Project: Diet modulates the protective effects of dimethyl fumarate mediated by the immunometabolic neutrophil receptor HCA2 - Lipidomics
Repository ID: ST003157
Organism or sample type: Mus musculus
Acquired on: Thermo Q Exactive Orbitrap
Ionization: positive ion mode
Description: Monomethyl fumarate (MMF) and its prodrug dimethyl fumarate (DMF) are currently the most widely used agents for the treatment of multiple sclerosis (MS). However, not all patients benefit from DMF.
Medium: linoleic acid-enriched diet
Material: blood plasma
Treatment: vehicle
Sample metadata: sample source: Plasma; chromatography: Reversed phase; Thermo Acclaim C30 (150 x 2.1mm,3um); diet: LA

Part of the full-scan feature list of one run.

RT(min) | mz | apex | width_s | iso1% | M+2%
18.21 | 1498.230 | 3.5e5 | 7 | 118 | 56
18.21 | 745.576 | 3.3e5 | 11 | 55 | -
18.21 | 1410.199 | 2.8e5 | 7 | 98 | 54
18.21 | 567.442 | 2.7e5 | 9 | 41 | -
18.21 | 595.473 | 2.5e5 | 9 | 46 | -
18.21 | 796.656 | 2.2e5 | 8 | - | -
18.25 | 1070.351 | 9.2e5 | 8 | 55 | 30
18.25 | 1068.352 | 7.7e5 | 10 | 101 | -
18.25 | 894.696 | 3.5e5 | 19 | 59 | -
18.25 | 661.556 | 2.4e5 | 12 | 53 | -
18.28 | 838.693 | 1.3e6 | 14 | 58 | -
18.28 | 843.649 | 1.2e6 | 12 | 63 | 18
18.28 | 966.756 | 9.9e5 | 17 | 71 | 26
18.28 | 1014.789 | 5.4e5 | 12 | 70 | -
18.28 | 1036.770 | 3.2e5 | 14 | 62 | -
18.28 | 709.554 | 2.3e5 | 10 | - | -
18.28 | 1058.753 | 2.1e5 | 12 | 49 | -
18.28 | 1031.818 | 2.1e5 | 12 | 58 | -
18.32 | 767.617 | 8.7e6 | 25 | 52 | 14
18.32 | 783.594 | 8.5e5 | 23 | - | -
18.32 | 1203.338 | 5.2e5 | 10 | 99 | 76
18.32 | 1202.337 | 4.3e5 | 10 | - | -
18.32 | 784.703 | 2.3e5 | 10 | 43 | -
18.36 | 762.662 | 7.7e6 | 28 | 50 | -
18.38 | 674.642 | 4.2e6 | 12 | 45 | 11
18.38 | 652.660 | 4.2e6 | 10 | 49 | 11
18.38 | 634.650 | 7.8e5 | 10 | 55 | 11
18.38 | 755.616 | 6.8e5 | 14 | 54 | 13
18.38 | 1562.239 | 6.6e5 | 10 | 103 | 75
18.38 | 846.731 | 6.4e5 | 10 | 64 | -
18.38 | 622.650 | 5.6e5 | 12 | 46 | -
18.38 | 922.725 | 4.2e5 | 19 | 51 | 26
18.38 | 806.739 | 3.5e5 | 10 | 61 | -
18.38 | 770.700 | 3.0e5 | 10 | 57 | -
18.41 | 833.583 | 5.0e6 | 10 | 55 | 22
18.41 | 1612.232 | 5.0e6 | 10 | 113 | 71
18.41 | 864.707 | 4.7e6 | 10 | 61 | 19
18.41 | 840.685 | 3.5e6 | 10 | 61 | 23
18.41 | 869.662 | 3.4e6 | 11 | 58 | 16
18.41 | 854.676 | 2.6e6 | 11 | 62 | 17
18.41 | 853.681 | 1.7e6 | 10 | - | -
18.41 | 713.550 | 1.4e6 | 10 | 61 | 15
18.41 | 777.618 | 1.1e6 | 10 | 59 | 22
18.41 | 1469.264 | 8.9e5 | 10 | 93 | 55
18.41 | 645.488 | 8.2e5 | 10 | 54 | -
18.41 | 750.661 | 7.5e5 | 12 | 41 | -
18.41 | 671.504 | 7.5e5 | 10 | 47 | -
18.41 | 603.441 | 7.1e5 | 10 | 45 | -
18.41 | 659.504 | 5.9e5 | 10 | 46 | -
18.41 | 763.605 | 5.4e5 | 10 | 63 | -
18.41 | 633.522 | 4.9e5 | 12 | 49 | -
18.41 | 1607.276 | 4.8e5 | 8 | 149 | 74
18.41 | 577.425 | 4.7e5 | 10 | 39 | -
18.41 | 535.378 | 4.5e5 | 10 | 39 | -
18.41 | 599.555 | 4.4e5 | 10 | 35 | -
18.41 | 727.566 | 4.3e5 | 10 | 48 | -
18.41 | 699.535 | 3.8e5 | 10 | 57 | -
18.41 | 467.315 | 3.4e5 | 8 | - | -
18.41 | 591.441 | 3.2e5 | 10 | 61 | -
18.41 | 796.711 | 3.1e5 | 10 | 40 | -
18.41 | 1664.286 | 3.1e5 | 8 | 137 | 61
18.41 | 509.362 | 2.6e5 | 8 | - | -
18.41 | 523.378 | 2.5e5 | 8 | - | -
18.41 | 444.929 | 2.3e5 | 43 | - | -
18.41 | 740.569 | 2.3e5 | 10 | - | -
18.41 | 685.519 | 2.2e5 | 10 | - | -
18.41 | 617.456 | 2.2e5 | 10 | - | -
18.41 | 826.668 | 2.2e5 | 10 | 71 | -
18.45 | 817.691 | 4.5e5 | 10 | 69 | -
18.45 | 885.637 | 3.4e5 | 14 | 66 | -
18.45 | 545.508 | 2.9e5 | 10 | - | -
18.45 | 441.299 | 2.2e5 | 10 | - | -
18.45 | 696.687 | 2.0e5 | 16 | 59 | -
18.48 | 967.822 | 1.9e6 | 22 | - | -
18.48 | 941.806 | 8.1e5 | 16 | 61 | 21
18.52 | 687.569 | 1.3e6 | 12 | 49 | -
18.52 | 990.789 | 1.0e6 | 12 | - | -
18.52 | 1588.254 | 6.1e5 | 8 | 108 | 68
18.52 | 1481.266 | 4.4e5 | 8 | 89 | -
18.52 | 992.801 | 3.4e5 | 14 | - | -
18.52 | 1034.753 | 3.4e5 | 14 | 74 | -
18.52 | 1102.742 | 2.1e5 | 8 | 54 | -
18.54 | 686.643 | 3.2e6 | 10 | 51 | 12
18.54 | 646.650 | 1.8e6 | 12 | 49 | 12
18.54 | 809.607 | 1.4e6 | 8 | - | -
18.54 | 664.661 | 8.6e5 | 12 | 50 | -
18.54 | 1012.771 | 5.5e5 | 10 | 70 | -
18.54 | 571.472 | 3.3e5 | 8 | - | -
18.54 | 282.279 | 2.1e5 | 12 | - | -
18.54 | 740.524 | 2.0e5 | 8 | - | -
18.59 | 820.650 | 1.0e6 | 8 | - | -
18.59 | 771.649 | 7.0e5 | 10 | 48 | -
18.62 | 1488.240 | 2.5e6 | 8 | - | -
18.62 | 968.824 | 1.3e6 | 24 | - | -
18.64 | 859.697 | 3.0e6 | 10 | 47 | -
18.64 | 989.550 | 1.5e6 | 15 | - | -
18.64 | 802.575 | 1.1e6 | 17 | - | -
18.64 | 1016.802 | 6.9e5 | 29 | - | -
18.68 | 712.711 | 9.5e6 | 12 | - | -
18.68 | 759.588 | 8.4e6 | 15 | 65 | 25
18.68 | 785.587 | 5.4e6 | 12 | 80 | -
18.68 | 854.742 | 4.2e6 | 14 | 66 | 23
18.68 | 921.563 | 1.3e6 | 12 | 77 | -
18.68 | 853.576 | 9.3e5 | 15 | - | -
18.68 | 359.552 | 6.8e5 | 10 | - | -
18.71 | 753.670 | 6.6e6 | 12 | 50 | 23
18.71 | 721.633 | 5.8e6 | 12 | 50 | -
18.71 | 1428.184 | 3.8e6 | 15 | 95 | 55
18.71 | 779.687 | 3.3e6 | 13 | 69 | 26
18.71 | 1480.201 | 3.3e6 | 12 | 94 | 70
18.71 | 1506.212 | 1.8e6 | 12 | 145 | -
18.71 | 768.698 | 1.5e6 | 10 | - | -
18.71 | 1497.187 | 1.3e6 | 10 | - | -
18.71 | 947.577 | 1.0e6 | 12 | 77 | -
18.71 | 265.571 | 6.2e5 | 12 | - | -
18.75 | 733.573 | 1.2e7 | 17 | 43 | 21
18.75 | 811.600 | 3.0e6 | 15 | 66 | -
18.75 | 717.533 | 1.3e6 | 17 | - | -
18.75 | 775.558 | 1.3e6 | 12 | - | -
18.75 | 799.603 | 9.1e5 | 12 | - | -
18.75 | 521.508 | 9.0e5 | 19 | - | -
18.75 | 828.594 | 8.9e5 | 17 | - | -
18.75 | 353.299 | 6.7e5 | 12 | - | -
18.75 | 1003.565 | 6.2e5 | 15 | - | -
18.75 | 783.680 | 6.2e5 | 12 | - | -
18.75 | 1017.808 | 6.0e5 | 25 | - | -
18.75 | 353.048 | 5.9e5 | 15 | - | -
18.77 | 840.706 | 4.0e6 | 20 | 78 | 25
18.77 | 1454.199 | 3.1e6 | 15 | 109 | 81
18.77 | 465.393 | 2.5e6 | 11 | 27 | -
18.77 | 1015.566 | 7.6e5 | 15 | - | -
18.77 | 810.599 | 5.7e5 | 35 | - | -
18.82 | 1485.301 | 4.9e6 | 8 | 99 | 59
18.82 | 411.346 | 2.1e6 | 9 | 26 | -
18.82 | 890.722 | 1.2e6 | 19 | - | -
18.82 | 891.725 | 1.1e6 | 8 | - | -
18.82 | 603.533 | 9.4e5 | 9 | 35 | -
18.82 | 1130.872 | 6.7e5 | 13 | - | -
18.82 | 1354.201 | 5.6e5 | 11 | - | -
18.82 | 776.674 | 4.8e5 | 8 | - | -
18.86 | 814.690 | 1.2e7 | 11 | 53 | -
18.86 | 1512.321 | 2.1e6 | 7 | 54 | -
18.86 | 636.664 | 1.7e6 | 8 | - | -
18.86 | 806.696 | 1.4e6 | 10 | - | -
18.86 | 573.487 | 1.3e6 | 12 | - | -
18.86 | 837.619 | 9.8e5 | 8 | 50 | -
18.86 | 1566.286 | 8.9e5 | 8 | - | -
18.86 | 578.522 | 7.3e5 | 8 | - | -
18.86 | 1514.250 | 6.7e5 | 7 | 119 | -
18.86 | 765.752 | 6.4e5 | 8 | - | -
18.86 | 973.593 | 6.1e5 | 8 | - | -
18.86 | 748.653 | 5.7e5 | 8 | - | -
18.86 | 1041.579 | 4.7e5 | 8 | 61 | -
18.86 | 782.570 | 4.0e5 | 40 | - | -
18.90 | 785.605 | 6.4e6 | 10 | 68 | 27
18.90 | 819.646 | 4.6e6 | 10 | 62 | -
18.90 | 1542.287 | 2.7e6 | 10 | 102 | 56
18.90 | 551.503 | 1.4e6 | 10 | - | -
18.90 | 601.519 | 7.7e5 | 10 | 54 | -
18.90 | 1380.227 | 6.6e5 | 7 | 99 | -
18.90 | 1329.194 | 3.6e5 | 7 | - | -
18.90 | 1592.299 | 3.0e5 | 7 | 120 | -
18.90 | 854.608 | 3.0e5 | 7 | - | -
18.90 | 658.646 | 2.9e5 | 10 | - | -
18.93 | 795.648 | 1.2e7 | 31 | 54 | 15
18.93 | 575.503 | 1.9e6 | 12 | 45 | -
18.93 | 491.409 | 1.2e6 | 10 | 47 | -
18.93 | 659.594 | 7.0e5 | 12 | 38 | -
18.93 | 593.586 | 3.5e5 | 10 | - | -
18.93 | 835.622 | 2.9e5 | 7 | - | -
18.93 | 836.621 | 2.9e5 | 7 | - | -
18.93 | 802.664 | 2.4e5 | 7 | 57 | -
18.93 | 663.570 | 2.2e5 | 19 | - | -
18.96 | 633.579 | 1.2e6 | 10 | 49 | -
18.96 | 685.552 | 5.7e5 | 12 | 53 | -
18.96 | 1478.260 | 4.6e5 | 7 | 86 | 41
18.96 | 1426.226 | 3.0e5 | 7 | 95 | -
18.96 | 1042.842 | 2.6e5 | 18 | 72 | -
18.96 | 566.889 | 2.2e5 | 38 | - | -
18.98 | 1568.299 | 6.4e5 | 12 | 100 | 52
18.98 | 1382.175 | 5.6e5 | 8 | 100 | 59
18.98 | 1330.145 | 3.0e5 | 8 | 102 | -
18.98 | 1434.206 | 2.3e5 | 12 | 67 | 51
19.02 | 700.659 | 7.1e5 | 11 | 55 | -
19.02 | 635.538 | 7.1e5 | 11 | 52 | -
19.02 | 916.740 | 5.6e5 | 17 | 72 | -
19.02 | 660.667 | 5.0e5 | 11 | - | -
19.02 | 599.504 | 4.9e5 | 12 | 37 | -
19.02 | 921.696 | 4.1e5 | 11 | 72 | -
19.02 | 1458.209 | 3.5e5 | 11 | 101 | 59
19.02 | 1408.189 | 2.8e5 | 9 | 79 | 48
19.02 | 807.648 | 2.4e5 | 14 | 61 | -
19.02 | 678.677 | 2.3e5 | 8 | - | -
19.02 | 802.695 | 2.1e5 | 16 | - | -
19.02 | 895.736 | 2.0e5 | 12 | - | -
19.07 | 711.570 | 2.7e6 | 11 | 50 | -
19.07 | 1106.874 | 5.2e5 | 19 | 77 | 33
19.07 | 1018.824 | 3.6e5 | 26 | 72 | -
19.07 | 832.713 | 3.4e5 | 26 | 44 | -
19.07 | 942.758 | 3.2e5 | 19 | - | -
19.07 | 947.712 | 2.8e5 | 24 | 74 | -
19.11 | 858.731 | 1.1e6 | 35 | 53 | 40
19.11 | 1350.374 | 5.2e5 | 9 | 120 | -
19.11 | 661.556 | 3.9e5 | 9 | 44 | -
19.11 | 1216.390 | 3.7e5 | 11 | - | -
19.14 | 871.679 | 1.1e7 | 11 | 62 | 20
19.14 | 757.633 | 6.2e6 | 11 | 51 | 14
19.14 | 887.653 | 1.3e6 | 11 | 65 | 22
19.14 | 481.426 | 1.1e6 | 11 | 36 | -
19.14 | 535.473 | 1.0e6 | 11 | 34 | -
19.14 | 747.591 | 8.2e5 | 13 | 49 | 18
19.14 | 865.689 | 5.4e5 | 13 | - | -
19.14 | 1217.389 | 4.5e5 | 11 | 101 | 74
19.14 | 773.608 | 4.4e5 | 13 | 54 | -
19.14 | 1504.277 | 3.3e5 | 13 | 109 | 59
19.14 | 1618.323 | 2.3e5 | 13 | 120 | -
19.14 | 675.591 | 2.0e5 | 14 | 50 | -
19.17 | 731.617 | 1.2e7 | 13 | 47 | 13
19.17 | 726.662 | 1.2e7 | 11 | 51 | 13
19.17 | 752.677 | 6.9e6 | 11 | 51 | 16
19.17 | 509.457 | 2.5e6 | 13 | 34 | 7
19.17 | 861.638 | 1.7e6 | 10 | 67 | 27
19.17 | 689.587 | 1.0e6 | 16 | 51 | 12
19.17 | 507.441 | 4.8e5 | 13 | 37 | -
19.17 | 1132.889 | 4.7e5 | 26 | 77 | 34
19.17 | 1580.308 | 4.4e5 | 8 | 107 | 72
19.17 | 1554.292 | 4.3e5 | 8 | 104 | 85
19.17 | 1530.292 | 3.5e5 | 13 | 96 | 56
19.17 | 882.729 | 3.4e5 | 11 | 54 | -
19.17 | 453.394 | 2.6e5 | 8 | - | -
19.17 | 838.751 | 2.5e5 | 15 | 56 | -
19.17 | 567.442 | 2.5e5 | 10 | - | -
19.17 | 908.745 | 2.3e5 | 11 | 57 | 78
19.17 | 1442.253 | 2.3e5 | 8 | - | -
19.17 | 1606.322 | 2.2e5 | 8 | 87 | 32
19.21 | 735.570 | 1.6e6 | 20 | 56 | 15
19.21 | 730.615 | 7.2e5 | 17 | - | -
19.21 | 798.732 | 5.2e5 | 10 | 50 | -
19.25 | 811.623 | 8.8e5 | 26 | - | -
19.25 | 874.728 | 5.7e5 | 18 | 64 | 21
19.25 | 824.747 | 4.2e5 | 12 | 58 | -
19.25 | 545.457 | 4.1e5 | 23 | 31 | -
19.25 | 968.771 | 4.1e5 | 20 | 72 | 24
19.25 | 773.668 | 3.0e5 | 24 | - | -
19.25 | 758.739 | 2.9e5 | 8 | 67 | -
19.25 | 784.755 | 2.0e5 | 10 | - | -
19.28 | 892.742 | 3.5e6 | 17 | 65 | -
19.28 | 897.696 | 2.9e6 | 17 | 64 | -
19.28 | 778.694 | 2.0e6 | 18 | 52 | -
19.31 | 783.649 | 1.8e6 | 16 | 52 | 15
19.31 | 804.708 | 8.2e5 | 32 | 57 | -
19.31 | 809.665 | 7.9e5 | 17 | 54 | 15
19.31 | 973.728 | 3.6e5 | 20 | 80 | 29
19.31 | 913.671 | 3.6e5 | 17 | 65 | -
19.31 | 891.706 | 2.7e5 | 23 | - | -
19.31 | 895.748 | 2.3e5 | 20 | 46 | -
19.31 | 900.743 | 2.2e5 | 25 | 63 | -
19.34 | 687.570 | 3.9e5 | 14 | 52 | -
19.36 | 969.837 | 8.9e5 | 27 | 70 | -
19.39 | 685.554 | 3.1e5 | 17 | 56 | -
19.39 | 800.747 | 2.2e5 | 8 | 63 | -
19.39 | 1042.866 | 2.2e5 | 6 | 63 | -
19.42 | 863.653 | 1.5e6 | 8 | 59 | -
19.42 | 923.712 | 1.4e6 | 22 | 65 | -
19.42 | 995.855 | 8.1e5 | 30 | 50 | 19
19.42 | 1425.394 | 7.6e5 | 8 | 117 | 91
19.42 | 884.748 | 2.6e5 | 6 | - | -
19.42 | 571.473 | 2.6e5 | 9 | - | -
19.42 | 921.756 | 2.1e5 | 38 | - | -
19.44 | 887.731 | 3.5e6 | 10 | 58 | -
19.44 | 837.639 | 1.7e6 | 8 | 54 | -
19.44 | 950.729 | 7.1e5 | 31 | - | -
19.44 | 1646.354 | 4.7e5 | 8 | 143 | -
19.44 | 1621.342 | 4.4e5 | 6 | - | -
19.44 | 1673.373 | 3.4e5 | 8 | - | -
19.44 | 625.519 | 2.7e5 | 8 | - | -
19.44 | 857.733 | 2.4e5 | 8 | - | -
19.44 | 713.584 | 2.2e5 | 8 | - | -
19.49 | 882.776 | 4.3e6 | 13 | 57 | -
19.49 | 1570.318 | 3.9e6 | 16 | 106 | -
19.49 | 1596.337 | 2.7e6 | 10 | 104 | -
19.54 | 787.620 | 7.5e6 | 13 | 69 | 29
19.54 | 994.784 | 1.3e6 | 10 | - | -
19.57 | 749.665 | 6.6e6 | 10 | 53 | -
19.57 | 813.616 | 6.0e6 | 10 | - | -
19.57 | 781.702 | 4.8e6 | 13 | 57 | -
19.57 | 741.748 | 4.2e6 | 13 | - | -
19.57 | 839.634 | 4.1e6 | 10 | 63 | -
19.57 | 807.717 | 3.9e6 | 13 | 72 | -
19.57 | 741.623 | 3.4e6 | 10 | - | -
19.57 | 603.534 | 3.3e6 | 15 | 56 | -
19.57 | 1511.265 | 3.3e6 | 10 | 61 | 26
19.57 | 1562.278 | 1.9e6 | 10 | 119 | -
19.57 | 1589.298 | 1.3e6 | 15 | - | -
19.57 | 830.607 | 8.8e5 | 15 | 72 | -
19.57 | 1043.597 | 8.2e5 | 13 | - | -
19.57 | 856.626 | 7.4e5 | 13 | - | -
19.61 | 577.519 | 8.8e6 | 13 | 47 | -
19.61 | 761.605 | 8.6e6 | 15 | 50 | 16
19.61 | 944.768 | 4.7e6 | 18 | 64 | -
19.61 | 918.755 | 3.2e6 | 23 | 85 | -
19.61 | 1484.244 | 2.6e6 | 13 | 115 | 87
19.61 | 369.351 | 2.3e6 | 15 | - | -
19.61 | 1536.267 | 2.1e6 | 16 | 106 | 85
19.61 | 949.594 | 1.7e6 | 13 | - | -
19.61 | 706.612 | 1.6e6 | 18 | 48 | -
19.61 | 975.607 | 1.6e6 | 13 | 44 | -
19.61 | 1429.253 | 1.3e6 | 11 | - | -
19.61 | 1434.208 | 1.1e6 | 15 | 122 | 85
19.61 | 1017.579 | 9.6e5 | 13 | - | -
19.61 | 1460.224 | 8.8e5 | 18 | 116 | -
19.61 | 881.607 | 7.5e5 | 13 | - | -
19.61 | 1020.832 | 6.4e5 | 13 | - | -
19.66 | 1567.378 | 6.3e6 | 13 | 121 | 57
19.66 | 801.697 | 2.8e6 | 11 | 60 | -
19.66 | 552.506 | 2.2e6 | 8 | - | -
19.66 | 775.680 | 1.6e6 | 13 | - | -
19.66 | 830.721 | 1.4e6 | 22 | 74 | -
19.66 | 711.569 | 1.2e6 | 21 | 64 | -
19.66 | 938.780 | 1.0e6 | 18 | - | -
19.66 | 495.401 | 9.2e5 | 15 | - | -
19.66 | 1158.903 | 8.4e5 | 21 | - | -
19.66 | 1588.295 | 7.8e5 | 15 | - | -
19.70 | 1593.394 | 3.1e6 | 11 | 116 | 65
19.70 | 814.640 | 2.4e6 | 12 | 44 | -
19.70 | 1622.345 | 1.4e6 | 22 | 113 | -
19.70 | 1619.409 | 1.4e6 | 8 | 82 | -
19.70 | 865.649 | 1.3e6 | 15 | - | -
19.70 | 834.726 | 1.2e6 | 15 | 48 | -
19.70 | 918.809 | 6.8e5 | 18 | - | -
19.70 | 892.669 | 6.7e5 | 9 | - | -
19.70 | 1001.626 | 6.1e5 | 9 | - | -
19.70 | 1482.291 | 4.7e5 | 9 | - | -
19.75 | 1598.350 | 9.7e6 | 12 | 118 | 66
19.75 | 880.717 | 7.0e6 | 9 | 73 | -
19.75 | 863.690 | 5.5e6 | 9 | 63 | -
19.75 | 1624.365 | 4.6e6 | 12 | 99 | 56
19.75 | 839.652 | 3.2e6 | 12 | 52 | -
19.75 | 1648.366 | 1.5e6 | 9 | 128 | -
19.75 | 1674.381 | 1.3e6 | 12 | 140 | -
19.75 | 860.740 | 9.6e5 | 25 | 61 | 68
19.75 | 1364.422 | 4.4e5 | 9 | 121 | -
19.75 | 1498.406 | 4.3e5 | 9 | - | -
19.75 | 932.770 | 3.8e5 | 12 | - | -
19.75 | 1508.306 | 2.6e5 | 15 | - | -
19.79 | 970.786 | 6.4e6 | 12 | 74 | -
19.79 | 885.672 | 4.7e6 | 9 | 72 | 22
19.79 | 856.738 | 1.2e6 | 21 | 57 | -
19.79 | 949.726 | 1.1e6 | 31 | - | -
19.79 | 1534.322 | 6.3e5 | 15 | 67 | -
19.79 | 835.677 | 4.0e5 | 18 | - | -
19.79 | 1750.413 | 2.1e5 | 12 | 146 | -
19.81 | 975.741 | 2.9e6 | 12 | 68 | -
19.81 | 892.795 | 6.1e5 | 12 | - | -
19.81 | 861.695 | 5.0e5 | 18 | - | -
19.81 | 991.716 | 2.7e5 | 9 | - | -
19.86 | 1701.401 | 9.0e5 | 18 | - | -
19.86 | 1134.903 | 6.8e5 | 20 | 81 | -
19.86 | 1123.913 | 3.6e5 | 28 | 91 | -
19.91 | 925.725 | 1.3e7 | 19 | 61 | -
19.91 | 914.781 | 1.6e6 | 16 | 65 | 28
19.91 | 915.685 | 1.6e6 | 12 | 68 | 36
19.91 | 941.701 | 1.2e6 | 19 | 60 | -
19.91 | 919.733 | 7.3e5 | 14 | - | -
19.91 | 1663.387 | 6.6e5 | 11 | 74 | -
19.91 | 589.518 | 5.8e5 | 11 | - | -
19.91 | 1636.368 | 5.2e5 | 8 | 116 | -
19.91 | 1777.435 | 4.5e5 | 12 | 174 | -
19.91 | 649.520 | 4.3e5 | 11 | - | -
19.91 | 936.776 | 4.0e5 | 15 | - | -
19.91 | 924.780 | 3.5e5 | 18 | - | -
19.91 | 1802.441 | 3.2e5 | 14 | 96 | -
19.91 | 1510.315 | 2.9e5 | 15 | - | -
19.91 | 566.889 | 2.3e5 | 20 | - | -
19.91 | 444.929 | 2.1e5 | 23 | - | -
19.95 | 785.663 | 1.1e7 | 11 | 50 | 14
19.95 | 873.694 | 1.0e7 | 14 | 58 | -
19.95 | 806.724 | 1.0e7 | 14 | 57 | 19
19.95 | 759.647 | 9.5e6 | 11 | 52 | 13
19.95 | 811.679 | 4.8e6 | 16 | 59 | 21
19.95 | 687.569 | 2.5e6 | 14 | 50 | -
19.95 | 537.488 | 2.1e6 | 14 | 38 | -
19.95 | 563.503 | 1.9e6 | 11 | 39 | -
19.95 | 689.585 | 1.9e6 | 11 | 54 | -
19.95 | 509.456 | 1.8e6 | 14 | 34 | -
19.95 | 481.425 | 1.5e6 | 11 | 30 | -
19.95 | 682.614 | 1.4e6 | 14 | 50 | -
19.95 | 663.569 | 1.3e6 | 11 | - | -
19.95 | 535.472 | 1.3e6 | 14 | 36 | -
19.95 | 703.622 | 1.2e6 | 14 | 41 | -
19.95 | 888.765 | 1.1e6 | 20 | 61 | -
19.95 | 1586.352 | 1.1e6 | 11 | 104 | 74
19.95 | 1612.368 | 1.0e6 | 14 | 134 | 67
19.95 | 507.441 | 9.3e5 | 11 | - | -
19.95 | 1516.287 | 8.3e5 | 11 | 81 | 48
19.95 | 1048.914 | 8.2e5 | 11 | - | -
19.95 | 889.669 | 7.7e5 | 14 | 67 | -
19.95 | 1490.272 | 7.7e5 | 11 | - | -
19.95 | 1560.336 | 7.3e5 | 18 | 113 | 72
19.95 | 1726.411 | 7.1e5 | 20 | 117 | -
